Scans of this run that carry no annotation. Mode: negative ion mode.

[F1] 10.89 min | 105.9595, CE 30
51.3616,13
53.1596,14
61.2014,12
65.0132,35
79.2714,15
92.6270,16
105.9596,999

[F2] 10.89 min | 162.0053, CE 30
61.9872,132
66.0086,252
115.9199,999
116.9198,79
118.0152,366
118.9914,51

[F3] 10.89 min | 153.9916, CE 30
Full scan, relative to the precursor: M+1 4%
56.0283,32
73.0870,32
74.9607,36
85.0032,342
87.9271,38
87.9993,999
127.0253,449
153.9917,681

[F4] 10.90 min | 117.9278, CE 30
66.0086,999
90.0086,14
100.9250,35
117.9277,140

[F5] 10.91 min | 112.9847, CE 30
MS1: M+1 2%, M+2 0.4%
68.9946,999
112.9845,26

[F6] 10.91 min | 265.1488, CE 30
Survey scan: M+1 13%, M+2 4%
96.9591,838
164.9554,9
265.1489,999

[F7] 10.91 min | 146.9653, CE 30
61.9872,999

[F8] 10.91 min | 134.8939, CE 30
99.9247,32
134.8940,999

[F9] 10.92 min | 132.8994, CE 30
68.9946,538
75.0824,37
76.8954,43
90.0087,51
112.9846,204
115.0027,51
115.9198,365
132.8996,999

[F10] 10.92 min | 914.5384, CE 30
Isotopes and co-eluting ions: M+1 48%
101.0603,471
164.9611,999
165.0182,603
174.7832,530
202.2095,448
226.7386,538
281.0606,539
659.8832,723

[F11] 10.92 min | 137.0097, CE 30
61.9444,177
65.9973,290
66.0085,856
77.9644,335
79.9566,232
89.0943,208
99.9247,999
109.9987,300
137.0102,343

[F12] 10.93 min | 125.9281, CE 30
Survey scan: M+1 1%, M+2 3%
52.0201,7
57.9782,8
68.8951,8
91.0124,9
125.9281,999

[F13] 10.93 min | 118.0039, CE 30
66.0086,999
100.9253,32
118.0042,180

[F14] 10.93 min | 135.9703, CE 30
65.0133,266
65.9974,88
66.0086,280
70.0385,32
80.9641,253
87.9993,51
93.0198,207
99.9248,62
105.9596,38
135.9704,999

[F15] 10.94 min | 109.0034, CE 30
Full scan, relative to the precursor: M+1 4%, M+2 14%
81.9926,999
106.0120,454
109.0035,882

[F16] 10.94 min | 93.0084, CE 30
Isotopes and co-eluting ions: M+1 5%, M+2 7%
65.0133,359
65.9973,999
66.0085,203
93.0084,751

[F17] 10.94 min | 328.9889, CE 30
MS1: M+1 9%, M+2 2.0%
62.7726,151
77.5195,138
78.3567,165
85.4460,154
85.5893,134
94.9043,136
101.2640,141
106.3702,150
122.7452,135
138.2264,135
144.9916,999
202.1809,170

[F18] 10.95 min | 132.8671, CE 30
61.8941,23
65.9974,27
67.0529,19
68.9945,292
77.9793,19
90.0086,49
93.9258,23
112.9849,95
115.9203,229
128.9427,28
132.8671,999

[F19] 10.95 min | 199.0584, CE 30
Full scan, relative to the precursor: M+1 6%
61.9872,999
62.9892,20
84.8826,17
114.0097,20
118.0038,36
121.0381,20
136.8624,26
164.9659,32

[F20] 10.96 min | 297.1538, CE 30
68.9946,512
89.8833,43
102.1006,40
112.9848,999
163.8656,44
164.9579,80
165.0139,50
171.0214,50
183.0117,345
225.7575,49
297.1539,966

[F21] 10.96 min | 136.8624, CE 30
65.0131,70
65.9973,126
66.0084,245
77.9641,47
77.9862,44
79.9562,53
93.0195,94
99.9246,93
109.9984,104
124.9430,46
136.8623,999

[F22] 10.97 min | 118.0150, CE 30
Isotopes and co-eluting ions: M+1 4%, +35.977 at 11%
66.0086,999
90.0085,11
100.9250,21
118.0152,743

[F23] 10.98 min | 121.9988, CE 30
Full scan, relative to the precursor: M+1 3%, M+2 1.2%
55.7085,87
61.7494,84
61.9871,713
96.0193,999
101.9328,97

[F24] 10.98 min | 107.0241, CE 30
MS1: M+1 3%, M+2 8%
65.0134,999
67.2685,46
79.6757,51
92.6288,55
107.0241,287

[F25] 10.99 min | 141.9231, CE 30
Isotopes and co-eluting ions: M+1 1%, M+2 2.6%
99.9249,999
100.9250,72
109.9331,123
141.9228,48

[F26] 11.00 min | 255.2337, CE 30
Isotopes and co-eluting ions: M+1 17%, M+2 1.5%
63.8089,11
158.1736,8
164.9643,11
255.2339,999

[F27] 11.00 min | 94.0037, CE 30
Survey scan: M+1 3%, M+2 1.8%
59.9908,130
66.0086,382
79.9563,177
94.0037,999

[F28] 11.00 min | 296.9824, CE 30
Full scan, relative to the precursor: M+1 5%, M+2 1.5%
68.9944,512
93.9223,62
95.0203,61
112.9848,999
164.9564,136
183.0123,462

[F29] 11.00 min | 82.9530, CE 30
66.9581,68
82.9531,999

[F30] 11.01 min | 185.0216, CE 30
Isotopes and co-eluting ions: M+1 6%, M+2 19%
66.0086,40
90.0087,999
158.0474,40
164.9559,43
185.0222,207

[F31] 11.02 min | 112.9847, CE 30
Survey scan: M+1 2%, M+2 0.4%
68.9946,999
112.9848,33

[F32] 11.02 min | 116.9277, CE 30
66.0086,373
90.0088,68
99.9248,261
100.9251,40
116.9277,999

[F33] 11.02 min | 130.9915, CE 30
61.9872,999
130.9916,10

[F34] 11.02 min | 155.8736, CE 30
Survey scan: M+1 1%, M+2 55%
53.9289,17
57.9745,999
64.0342,20
74.9253,19
77.0053,154
79.9563,28
80.9640,251
85.0033,258
93.0003,31
113.9254,27
127.0730,21
155.8738,879

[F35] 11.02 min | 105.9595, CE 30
65.0132,68
70.0624,11
78.0561,9
105.9596,999

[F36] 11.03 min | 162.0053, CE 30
61.9872,127
66.0086,216
115.9199,999
116.9199,70
118.0151,282
118.9919,56

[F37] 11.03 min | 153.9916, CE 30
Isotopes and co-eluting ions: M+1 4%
66.0085,48
70.9675,31
71.8912,35
85.0032,571
87.9993,999
113.0932,34
127.0255,667
153.9916,652

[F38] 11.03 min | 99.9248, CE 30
54.1585,10
56.1420,11
83.7163,11
95.2886,12
99.9249,999

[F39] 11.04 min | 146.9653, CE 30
61.9872,999

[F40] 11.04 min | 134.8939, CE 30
65.0132,12
80.9640,7
87.0453,5
93.0193,6
99.9248,30
116.9921,6
134.8941,999

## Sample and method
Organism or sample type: Homo sapiens
Acquired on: Thermo Q Exactive Orbitrap
Sample: method: negative mode, reversed phase; time: 24 h; strain: T24 bladder cancer cell line; material: cultured cells; treatment: normoxia (control); chromatography: Reversed phase; Acquity UPLC HSS T3 (150 x 2.1mm,1.8um)
Study: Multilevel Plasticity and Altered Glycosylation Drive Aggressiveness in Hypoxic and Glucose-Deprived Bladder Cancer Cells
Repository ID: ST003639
